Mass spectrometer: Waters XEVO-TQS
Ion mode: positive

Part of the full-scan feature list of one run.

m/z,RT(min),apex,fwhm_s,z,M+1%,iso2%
687.331,13.55,1.1e7,28,-,-,-
488.389,13.60,1.2e7,22,-,-,-
542.670,13.71,1.3e7,35,-,-,-
609.369,13.87,1.4e7,47,-,-,-
402.548,13.87,1.2e7,57,-,-,-
180.599,13.92,1.5e7,70,-,-,-
834.482,13.92,1.2e7,38,-,-,-
831.410,13.97,1.4e7,41,-,-,-
239.754,13.97,1.2e7,35,-,-,-
757.355,14.03,1.1e7,22,-,-,-
536.397,14.13,1.3e7,22,-,-,-
488.069,14.13,1.2e7,25,-,-,-
541.902,14.24,1.2e7,19,-,-,-
181.303,14.29,1.3e7,76,-,-,-
326.626,14.55,1.4e7,16,-,-,-
